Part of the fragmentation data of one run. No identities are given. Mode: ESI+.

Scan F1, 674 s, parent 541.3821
> 539.3710 91
> 539.3245 100
> 538.5508 10
> 538.3885 14
> 527.3976 20
> 525.3925 31
> 522.4265 14
> 521.4265 15
> 504.4111 10
> 503.4063 11
> 485.2831 25
> 452.3161 10
> 347.2638 12
> 292.1994 11
> 290.1838 14
> 262.1538 24
> 249.1813 11
> 239.1231 10
> 235.0891 10
> 234.0823 55
> 219.0930 14
> 217.1180 12
> 201.0870 11
> 191.1024 11
> 181.0893 14
> 169.0974 13
> 163.0680 15
> 109.1004 10

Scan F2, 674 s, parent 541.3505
> 541.3502 100
> 539.3652 9
> 539.3289 7
> 538.5147 1
> 538.3971 1
> 538.3009 1
> 527.4017 2
> 526.3917 1
> 525.3944 2
> 523.3950 1
> 522.4118 1
> 521.4172 1
> 520.4271 1
> 503.4067 3
> 487.4139 1
> 487.3010 1
> 485.2770 1
> 483.2587 1
> 317.2330 1
> 262.1496 1
> 237.1407 1
> 235.0870 1
> 234.0842 3
> 219.1780 1
> 207.1796 1
> 163.1499 1
> 163.0713 1
> 95.0846 1

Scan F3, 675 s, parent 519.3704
> 517.3853 100
> 516.3721 24
> 516.3318 5
> 503.4099 6
> 501.3960 10
> 499.3722 4
> 481.2775 4
> 463.3046 6
> 439.3506 6
> 417.2698 5
> 405.3093 3
> 307.2580 6
> 305.2469 4
> 303.2395 4
> 296.1980 3
> 295.1849 19
> 239.1266 13
> 207.1026 4
> 190.1717 4
> 179.1042 7
> 177.1252 5
> 173.1296 5
> 161.0948 3
> 137.0988 6
> 135.1119 4
> 123.0818 4
> 95.0868 5
> 81.0716 3

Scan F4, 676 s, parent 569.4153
> 569.4167 100
> 567.3992 67
> 566.4000 7
> 566.3648 7
> 566.2739 6
> 554.3385 3
> 553.3956 4
> 550.3885 4
> 548.5358 3
> 515.4348 4
> 451.3475 3
> 348.2648 4
> 329.2466 4
> 302.3146 4
> 282.2792 4
> 266.2177 4
> 264.2711 4
> 263.1590 5
> 261.1438 3
> 246.1420 4
> 233.1371 4
> 231.0737 3
> 213.1663 3
> 209.1284 3
> 201.0855 4
> 177.1201 6
> 164.0781 4
> 157.0900 4

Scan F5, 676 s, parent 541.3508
> 541.3493 100
> 539.3754 4
> 538.5320 1
> 538.3620 2
> 527.3950 1
> 525.3918 2
> 524.3836 1
> 523.3712 1
> 515.3654 1
> 509.4291 1
> 503.4086 1
> 486.2822 1
> 485.2941 2
> 479.3409 1
> 318.2085 1
> 302.2214 1
> 290.1805 1
> 275.1634 1
> 262.1524 1
> 245.1477 1
> 235.0945 1
> 234.0868 2
> 233.0746 1
> 231.1708 1
> 227.1938 1
> 206.0844 1
> 175.0777 1
> 161.1077 1

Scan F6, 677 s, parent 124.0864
> 124.0859 100
> 84.0420 2

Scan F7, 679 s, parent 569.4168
> 569.4153 100
> 567.3999 61
> 566.4873 6
> 566.3983 11
> 554.4293 3
> 553.4170 5
> 549.4691 4
> 548.5393 10
> 540.4238 3
> 381.3608 3
> 357.3174 4
> 351.2521 3
> 348.2617 4
> 346.2482 4
> 323.2602 3
> 300.2865 4
> 290.1892 4
> 278.9928 3
> 264.2654 8
> 246.1844 3
> 234.0842 4
> 221.1516 4
> 221.1226 4
> 167.1075 4
> 164.0157 3
> 151.0382 4
> 147.0795 3
> 129.0889 3

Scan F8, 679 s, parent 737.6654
> 735.5462 4
> 735.4922 3
> 734.5535 3
> 734.4851 5
> 423.3052 4
> 394.3342 25
> 393.3315 100
> 368.3211 5
> 367.3176 39
> 184.0726 7

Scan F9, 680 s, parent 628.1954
> 626.4747 8
> 626.4286 11
> 625.4684 23
> 446.1282 8
> 445.1178 28
> 429.0813 9
> 373.0954 14
> 372.1021 32
> 371.0985 100
> 359.0232 17
> 357.0668 8
> 356.0675 8
> 355.0678 56
> 322.1790 8
> 300.0583 10
> 299.0623 56
> 297.0789 14
> 285.0077 28
> 283.0269 12
> 281.0534 23
> 279.0855 9
> 266.9971 16
> 225.0408 43
> 224.0662 12
> 223.0640 51
> 207.0338 12
> 167.0538 7
> 150.0436 7

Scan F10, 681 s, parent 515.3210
> 515.3171 100
> 513.3586 26
> 512.4286 4
> 499.3777 3
> 473.3206 3
> 460.2627 3
> 459.2558 6
> 425.3474 3
> 403.2039 5
> 395.2419 3
> 315.2342 3
> 307.2623 5
> 295.1918 6
> 291.1343 6
> 265.1435 2
> 264.1753 4
> 248.1710 4
> 239.1210 5
> 234.0702 3
> 233.0594 11
> 219.0959 2
> 205.0755 3
> 199.1462 3
> 191.1028 5
> 149.1316 2
> 137.1336 3
> 137.0486 3
> 99.0817 3

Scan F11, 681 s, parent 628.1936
> 626.5064 6
> 626.4244 6
> 625.4519 17
> 445.1196 9
> 375.0689 8
> 373.0999 8
> 372.0992 21
> 371.1028 100
> 360.0255 7
> 359.0227 13
> 356.0685 7
> 355.0680 35
> 355.0249 8
> 307.2654 7
> 301.0560 10
> 300.0605 16
> 299.0632 31
> 297.0793 14
> 286.0090 10
> 285.0046 14
> 281.0493 11
> 268.9780 7
> 226.0408 5
> 225.0414 15
> 223.0613 42
> 209.0275 6
> 207.0299 12
> 111.1167 6

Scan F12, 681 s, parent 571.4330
> 571.4315 100
> 569.6152 4
> 569.4169 90
> 569.3468 8
> 569.3149 4
> 568.4908 4
> 568.4022 12
> 554.4225 4
> 553.4289 10
> 551.4081 5
> 517.2424 5
> 461.3643 4
> 346.2474 4
> 331.2583 3
> 290.1853 4
> 274.1891 3
> 262.2332 3
> 261.2165 4
> 251.2025 4
> 235.1308 4
> 201.0864 4
> 189.1249 4
> 182.0960 4
> 175.1113 4
> 165.0741 5
> 145.1034 6
> 137.1040 4
> 83.0843 3

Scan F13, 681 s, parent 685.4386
> 685.4326 100
> 683.4958 16
> 683.4296 7
> 682.5502 6
> 682.4610 8
> 617.7042 3
> 603.4821 3
> 575.4760 3
> 541.5497 3
> 540.5430 3
> 529.4019 3
> 526.8932 3
> 470.2992 4
> 459.3220 3
> 412.1648 3
> 368.3234 4
> 368.1641 3
> 367.3128 7
> 334.1390 3
> 301.1386 3
> 294.2967 3
> 279.2262 4
> 222.0588 3
> 218.0242 3
> 203.0261 3
> 179.1046 3
> 83.0633 3
> 76.0790 3

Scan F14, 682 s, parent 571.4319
> 571.4326 86
> 569.4181 100
> 568.4077 9
> 553.4247 9
> 551.4022 6
> 528.3702 4
> 517.2319 7
> 515.3271 3
> 387.3294 3
> 334.2418 3
> 121.0907 3
> 110.0329 3

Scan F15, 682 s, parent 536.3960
> 536.4027 14
> 534.3790 31
> 534.3121 9
> 533.4534 29
> 533.3774 24
> 520.3713 26
> 519.3669 100
> 518.4780 12
> 501.3876 13
> 485.2831 41
> 417.2778 14
> 320.2350 9
> 315.2307 9
> 307.2659 31
> 295.1911 18
> 294.2729 11
> 293.1385 23
> 282.2798 13
> 265.1416 11
> 240.1295 15
> 239.1270 32
> 234.0831 26
> 233.1220 9
> 223.1707 14
> 217.1566 11
> 207.0979 9
> 179.1131 9
> 131.0873 10

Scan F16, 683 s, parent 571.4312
> 571.4319 100
> 569.8186 6
> 569.5853 4
> 569.5107 4
> 569.4128 99
> 569.2725 3
> 568.4692 5
> 568.4072 14
> 568.3600 3
> 555.4412 3
> 554.4380 5
> 553.4152 11
> 551.4185 4
> 461.3720 4
> 418.3471 4
> 291.1406 4
> 218.1595 4
> 204.0886 4
> 189.9553 3

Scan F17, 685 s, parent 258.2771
> 258.2759 100
> 251.9095 2
> 229.2086 10
> 222.0262 5
> 209.1886 4
> 184.0799 4
> 102.0983 4
> 102.0441 7
> 86.1011 5

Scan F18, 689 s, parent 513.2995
> 513.2996 100
> 511.4530 1
> 511.4140 1
> 511.3392 1
> 480.2737 1
> 463.2025 1
> 459.2417 1
> 457.2386 6
> 457.1852 1
> 442.2266 1
> 431.2869 1
> 399.1629 2
> 399.0742 1
> 397.2102 1
> 369.3507 1
> 313.1715 1
> 248.1761 1
> 235.0835 1
> 233.0627 2
> 232.0691 1
> 220.1153 1
> 202.0981 2
> 201.0857 1
> 181.1192 1
> 179.1005 1
> 177.0594 1
> 137.0933 1
> 128.8289 1

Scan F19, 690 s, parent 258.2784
> 258.2776 100
> 241.1353 7
> 240.2717 7
> 230.2152 6
> 209.0599 6
> 200.0734 6
> 186.1018 10
> 124.0829 8
> 118.9685 8
> 109.0391 7

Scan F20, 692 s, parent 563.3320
> 563.3329 100
> 561.4851 20
> 561.4061 17
> 561.3278 3
> 560.4776 9
> 560.4048 13
> 548.5265 4
> 544.4753 3
> 543.4796 5
> 523.3645 3
> 426.2398 3
> 379.2569 3
> 373.9903 3
> 315.1974 2
> 307.2773 4
> 307.2602 3
> 298.2698 3
> 294.2561 2
> 293.3093 2
> 284.2855 2
> 283.2561 4
> 264.2679 5
> 257.0825 2
> 237.1641 2
> 151.1132 3
> 148.0102 2
> 95.0858 3
> 83.0880 4

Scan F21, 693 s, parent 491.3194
> 491.3155 22
> 489.3481 45
> 489.2492 13
> 488.4369 11
> 488.3564 10
> 475.3058 11
> 474.3047 18
> 473.3040 100
> 438.8631 10
> 435.2553 16
> 418.2512 13
> 417.2396 28
> 390.2971 10
> 375.2350 17
> 319.2387 10
> 302.0146 14
> 256.0635 9
> 239.1512 16
> 237.1641 15
> 235.1640 14
> 233.1899 9
> 213.0957 10
> 181.1181 28
> 179.1050 48
> 177.1645 14
> 135.1196 21
> 102.0414 9
> 97.1038 10

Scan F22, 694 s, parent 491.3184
> 491.3230 53
> 489.3636 70
> 489.3236 21
> 474.3070 20
> 473.3043 100
> 445.3106 16
> 434.2598 13
> 419.2747 17
> 418.2605 27
> 417.2465 87
> 375.2458 21
> 341.6965 16
> 333.2227 18
> 295.1686 16
> 277.1615 23
> 254.0661 18
> 235.1664 42
> 213.0919 13
> 206.0634 15
> 203.1439 15
> 193.0791 13
> 181.1243 15
> 178.1063 13
> 163.1497 17
> 156.0184 14
> 139.0236 13
> 131.0802 20
> 102.0564 19

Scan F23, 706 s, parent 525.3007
> 525.3007 100
> 523.3842 2
> 523.3540 1
> 505.4302 2
> 504.4076 1
> 489.4324 3
> 471.2361 1
> 470.2247 1
> 469.2340 11
> 468.2304 3
> 466.3302 1
> 413.1792 1
> 413.1588 2
> 411.1589 5
> 399.3692 1
> 378.3768 1
> 291.1419 1
> 281.2448 1
> 233.0584 4
> 221.0751 1
> 218.1264 1
> 217.0251 1
> 216.0192 4
> 203.1023 1
> 202.0965 3
> 201.0892 1
> 164.9810 1
> 129.0744 1

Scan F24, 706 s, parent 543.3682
> 543.3673 100
> 541.5309 3
> 541.4835 2
> 541.3843 35
> 541.2929 2
> 540.5354 5
> 540.3729 4
> 536.2487 1
> 535.7703 1
> 529.4142 2
> 526.4052 1
> 523.5419 1
> 505.4294 1
> 487.3068 3
> 470.3455 1
> 469.4181 1
> 467.2600 1
> 433.3385 2
> 381.0792 1
> 315.2758 1
> 291.1877 1
> 290.1837 4
> 263.1579 2
> 191.1065 3
> 190.1303 2
> 179.1070 1
> 161.0849 2
> 124.0459 1

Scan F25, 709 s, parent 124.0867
> 124.0861 100
> 83.0621 2

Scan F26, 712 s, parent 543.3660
> 543.3668 100
> 541.5506 1
> 541.3840 15
> 540.5308 1
> 540.4129 1
> 487.2947 1
> 486.3189 1
> 485.3629 1
> 429.3086 1
> 401.3014 1
> 391.3299 1
> 385.6681 1
> 292.2031 1
> 290.1838 2
> 235.0936 3
> 234.0836 4
> 228.1872 1
> 225.1899 1
> 214.1187 1
> 191.1014 1
> 175.0695 1

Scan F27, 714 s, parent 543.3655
> 543.3661 100
> 541.3853 15
> 541.3203 2
> 540.5450 1
> 540.3940 1
> 525.4431 1
> 487.2940 1
> 331.2642 1
> 291.1867 1
> 235.0910 2
> 234.0849 4
> 233.0773 1
> 191.1034 1
> 175.0709 1
> 167.0652 1

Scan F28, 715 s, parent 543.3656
> 543.3652 100
> 541.3868 20
> 540.5310 1
> 540.4716 1
> 487.3067 1
> 387.1772 1
> 345.2834 1
> 293.2085 1
> 235.0931 3
> 234.0857 4
> 233.1191 1
> 233.0777 2
> 191.1039 1
> 190.1316 1
> 175.1135 1
> 175.0693 1
> 138.0638 1

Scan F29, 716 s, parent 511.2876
> 509.3694 5
> 509.3085 26
> 508.5524 7
> 508.3411 5
> 497.3938 5
> 487.7343 5
> 464.3794 7
> 463.3755 13
> 417.3813 7
> 402.3184 4
> 371.2912 11
> 319.3002 6
> 318.2434 6
> 279.2281 9
> 274.0956 5
> 248.1712 5
> 212.1637 6
> 207.1783 12
> 160.9450 12
> 153.0928 4
> 144.9332 8
> 143.9363 4
> 142.9377 100
> 140.1086 5
> 139.0338 5
> 127.9612 5
> 99.0774 4
> 96.0892 5

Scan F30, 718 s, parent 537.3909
> 537.3914 100
> 535.4587 8
> 535.3900 7
> 535.3484 6
> 534.4569 11
> 534.4122 7
> 461.3100 5
> 425.2159 6
> 414.3047 6
> 347.3372 5
> 330.2908 5
> 309.2723 10
> 307.2570 12
> 302.2210 21
> 285.0050 5
> 282.2774 8
> 261.1444 8
> 258.1536 20
> 219.1028 7
> 191.1032 6
> 189.1680 6
> 177.0916 8
> 173.0943 24
> 154.1251 7
> 138.1376 6
> 123.1178 6
> 109.0998 6
> 81.0696 7

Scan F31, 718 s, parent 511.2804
> 511.2798 23
> 509.3145 97
> 509.2469 5
> 508.5420 4
> 508.4386 4
> 508.3441 5
> 479.2026 5
> 464.3736 8
> 463.3783 10
> 456.2582 3
> 445.3642 8
> 441.3898 4
> 438.1123 5
> 404.0070 4
> 377.3145 4
> 331.2607 3
> 329.3146 4
> 279.2306 8
> 224.1639 4
> 218.2089 4
> 207.1699 5
> 165.1646 4
> 160.9514 13
> 144.9341 10
> 142.9379 100
> 139.0755 6
> 123.1200 4
> 95.0859 5

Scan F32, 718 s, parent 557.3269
> 557.3298 100
> 555.4344 7
> 555.4028 13
> 555.2750 5
> 544.4836 6
> 543.3768 4
> 541.4201 12
> 539.4547 4
> 525.3110 4
> 521.3620 6
> 513.2668 5
> 423.3611 4
> 405.3049 5
> 309.2739 6
> 299.9705 5
> 252.0913 9
> 251.0881 20
> 250.0595 12
> 202.0865 4
> 193.1936 4
> 175.0756 8
> 164.1565 5
> 161.1274 6
> 149.1288 4
> 147.9785 4
> 143.0307 4
> 133.1060 4
> 118.0875 4

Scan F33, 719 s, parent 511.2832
> 509.5426 11
> 509.3152 77
> 509.1605 4
> 508.5441 5
> 508.3773 5
> 497.4023 11
> 496.3906 5
> 492.5397 7
> 463.4164 4
> 457.3007 8
> 445.3670 10
> 337.8452 6
> 318.2597 5
> 317.2461 8
> 306.1688 4
> 256.7372 6
> 243.2173 7
> 237.1700 7
> 203.0650 19
> 191.1765 8
> 179.1021 5
> 171.1108 5
> 158.9650 4
> 153.0885 9
> 149.1328 6
> 144.9291 5
> 142.9387 100
> 126.0210 5

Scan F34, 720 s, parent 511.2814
> 511.2885 14
> 509.5433 7
> 509.4078 3
> 509.3130 49
> 509.2759 4
> 508.5577 3
> 493.3876 3
> 464.3762 4
> 463.3515 4
> 427.4041 3
> 395.3849 3
> 160.9502 5
> 144.9347 5
> 142.9378 100
> 109.0966 3

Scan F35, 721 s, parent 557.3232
> 557.3272 100
> 555.4394 19
> 555.3987 17
> 554.4227 7
> 540.4686 9
> 356.0540 6
> 330.2540 7
> 285.2160 8
> 279.2315 8
> 276.1542 7
> 261.2157 9
> 251.0896 11
> 251.0684 7
> 250.0586 25
> 233.1984 7
> 229.0988 7
> 221.1160 7
> 213.1535 7
> 207.1817 7
> 201.0885 7
> 189.1624 9
> 176.1092 6
> 175.0716 24
> 172.1324 7
> 123.1185 7
> 107.0864 7
> 95.0887 9
> 81.0706 10

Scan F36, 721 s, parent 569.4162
> 569.4163 100
> 567.5502 3
> 567.4017 43
> 566.5637 2
> 566.4568 3
> 566.4260 5
> 566.3892 2
> 557.9063 2
> 522.3761 2
> 514.3257 2
> 508.3554 2
> 438.3316 2
> 376.2469 2
> 375.2473 3
> 353.2589 2
> 318.2112 3
> 290.1882 3
> 265.2381 2
> 262.1495 4
> 249.1207 2
> 234.0816 3
> 209.1335 3
> 191.1801 2
> 179.1001 3
> 149.0621 2
> 110.1086 2
> 109.1017 3
> 95.0883 2

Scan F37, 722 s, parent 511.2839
> 511.2773 32
> 509.5297 7
> 509.4424 6
> 509.3560 11
> 509.3138 32
> 508.5421 12
> 490.4428 5
> 463.3945 5
> 456.3020 7
> 447.3657 6
> 402.3384 6
> 396.2020 5
> 335.2622 6
> 331.2361 5
> 316.2252 5
> 263.1895 5
> 259.1836 5
> 251.2068 5
> 209.1978 7
> 203.0698 6
> 179.1067 7
> 160.9506 14
> 144.9330 9
> 142.9379 100
> 134.0950 7
> 125.1270 6
> 108.0856 6
> 96.0883 6

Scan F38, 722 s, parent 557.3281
> 557.3260 100
> 555.4185 11
> 555.3689 15
> 554.4517 12
> 554.4025 13
> 543.4712 9
> 541.4142 5
> 539.7842 6
> 539.4399 7
> 510.3790 6
> 361.3006 7
> 305.2534 9
> 279.2326 9
> 276.1589 8
> 251.0833 11
> 250.0614 6
> 227.0355 5
> 219.1679 6
> 192.9906 6
> 177.1210 5
> 175.0678 6
> 173.1342 6
> 149.0592 6
> 142.9392 7
> 135.1147 6
> 131.0876 8
> 125.1351 6
> 111.0445 5

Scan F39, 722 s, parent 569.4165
> 569.4142 100
> 567.4020 37
> 566.5397 3
> 566.4143 8
> 553.4205 5
> 514.3912 3
> 513.3170 3
> 468.3517 3
> 433.6723 3
> 428.3118 3
> 411.7747 4
> 376.2572 3
> 351.2629 3
> 346.2512 3
> 317.2108 6
> 290.1847 3
> 286.1823 3
> 276.2070 3
> 263.1560 4
> 259.2033 4
> 235.1700 3
> 234.0862 7
> 187.1511 5
> 179.0691 3
> 167.0654 3
> 164.9172 5
> 120.0800 3
> 105.0286 3

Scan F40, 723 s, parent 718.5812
> 718.5829 24
> 716.5302 8
> 715.5449 10
> 715.4911 6
> 607.4121 6
> 574.5094 6
> 558.5259 7
> 557.5347 22
> 556.5292 100
> 556.3964 5
> 540.5345 5
> 539.5204 24
> 538.5113 45
> 538.4428 5
> 521.5121 5
> 520.4998 12
> 410.4856 4
> 318.3058 12
> 306.2812 7
> 300.2920 7
> 284.2928 11
> 282.2736 13
> 266.2888 8
> 264.2640 8
> 256.2595 8
> 254.2498 9
> 238.2529 5
> 184.0713 36

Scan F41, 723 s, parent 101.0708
> 101.0707 100
> 88.5014 12

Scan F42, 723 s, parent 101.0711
> 101.0720 100
> 98.0118 7

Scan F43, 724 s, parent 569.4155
> 569.4132 100
> 567.4028 52
> 566.4635 6
> 566.4230 4
> 566.3839 4
> 553.4131 5
> 521.3792 4
> 505.4202 4
> 441.3236 4
> 425.3297 4
> 375.2444 7
> 354.2945 4
> 317.2043 5
> 315.2169 5
> 307.2736 5
> 255.2330 5
> 249.1375 4
> 247.1285 7
> 245.2168 4
> 234.0844 20
> 206.1206 4
> 191.1028 5
> 179.1785 5
> 178.0996 4
> 164.9212 5
> 149.1325 4
> 133.1078 4
> 127.0779 4

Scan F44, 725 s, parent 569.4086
> 569.4138 100
> 567.5653 5
> 567.4016 51
> 566.4058 4
> 549.4401 3
> 525.2930 3
> 398.3783 4
> 375.2470 4
> 318.2157 3
> 300.2900 3
> 288.1641 4
> 275.1594 3
> 274.1965 4
> 263.2323 3
> 252.2000 3
> 244.1192 3
> 235.0865 6
> 234.0802 4
> 216.1825 3
> 191.1767 4
> 189.0809 3
> 179.1055 4
> 175.0733 4
> 162.1375 3
> 162.0755 3
> 152.0840 3
> 128.0972 3
> 113.0931 3

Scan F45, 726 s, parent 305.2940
> 305.2903 100
> 303.2740 2
> 303.1430 4
> 262.2227 5
> 261.2195 4
> 245.1167 4
> 243.2086 4
> 172.9741 4
> 167.0556 4
> 148.0569 6
> 122.0813 6
> 101.0704 9
> 83.0804 6
> 81.0706 5

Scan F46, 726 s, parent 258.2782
> 258.2755 100
> 256.2529 10
> 229.1253 11
> 228.0790 10
> 210.0016 5
> 208.9925 11
> 207.0280 11
> 199.1213 11
> 193.0571 9
> 168.9783 10
> 165.9760 9
> 151.9361 13
> 85.1000 11
> 83.0858 13

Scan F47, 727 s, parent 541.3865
> 541.3807 100
> 539.4026 10
> 539.3046 5
> 538.5237 5
> 538.3961 14
> 525.4610 4
> 525.3770 4
> 522.4269 5
> 520.2742 4
> 331.2586 6
> 325.1975 4
> 300.2888 17
> 295.2532 4
> 292.2031 5
> 286.3055 5
> 284.2924 7
> 282.2709 9
> 279.2350 5
> 271.2805 5
> 262.1534 4
> 261.1481 5
> 258.1567 6
> 246.1209 4
> 219.0951 5
> 181.0871 4
> 161.1348 7
> 155.0532 5
> 121.1033 10

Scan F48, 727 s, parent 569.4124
> 569.4138 100
> 567.4050 54
> 566.5426 8
> 566.5040 4
> 566.4301 8
> 554.2755 6
> 553.4239 4
> 548.5441 4
> 498.4327 5
> 378.3727 5
> 377.2591 4
> 318.2079 4
> 292.2798 4
> 283.2819 5
> 279.2266 4
> 264.2706 6
> 257.2448 4
> 244.2028 4
> 236.0955 4
> 235.0911 9
> 234.0822 25
> 233.0843 6
> 191.1422 6
> 189.0902 5
> 189.0665 4
> 175.0657 5
> 125.1323 4
> 81.0726 4

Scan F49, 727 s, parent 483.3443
> 483.3395 100
> 481.4081 5
> 481.3578 6
> 480.5105 9
> 468.3152 12
> 437.3485 7
> 437.3110 7
> 419.2320 5
> 402.3299 5
> 382.3691 6
> 356.1881 6
> 354.2712 5
> 333.9862 5
> 326.2787 5
> 291.2255 5
> 284.2979 6
> 282.2699 5
> 263.0843 5
> 253.0749 6
> 208.0574 7
> 197.1152 6
> 189.0746 7
> 187.0019 7
> 177.0322 5
> 169.1212 7
> 147.1122 5
> 133.0996 5
> 86.0978 8

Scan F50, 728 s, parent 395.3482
> 395.3477 100
> 393.8453 6
> 393.3001 12
> 393.2267 4
> 393.1658 6
> 379.3201 3
> 353.1645 7
> 353.1327 5
> 351.3289 6
> 333.3091 6
> 332.3015 7
> 325.3444 6
> 321.2252 8
> 263.1245 4
> 221.2335 9
> 207.1069 7
> 141.1606 7
> 137.0723 5
> 132.0967 7
> 91.0431 7

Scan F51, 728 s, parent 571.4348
> 571.4301 100
> 569.4138 77
> 568.5662 7
> 568.4062 22
> 559.3077 4
> 555.4243 5
> 497.2836 4
> 495.3138 4
> 401.3274 6
> 399.3178 4
> 334.2488 7
> 325.2810 4
> 323.2494 4
> 286.2749 5
> 285.2781 8
> 252.2610 5
> 235.0945 10
> 234.0833 13
> 233.1881 4
> 229.1583 4
> 223.0905 4
> 189.1384 6
> 179.1042 5
> 175.0719 5
> 173.1332 5
> 139.1129 5
> 127.1124 5
> 110.0325 4

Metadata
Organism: Mus musculus
Acquired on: maXis
Preparation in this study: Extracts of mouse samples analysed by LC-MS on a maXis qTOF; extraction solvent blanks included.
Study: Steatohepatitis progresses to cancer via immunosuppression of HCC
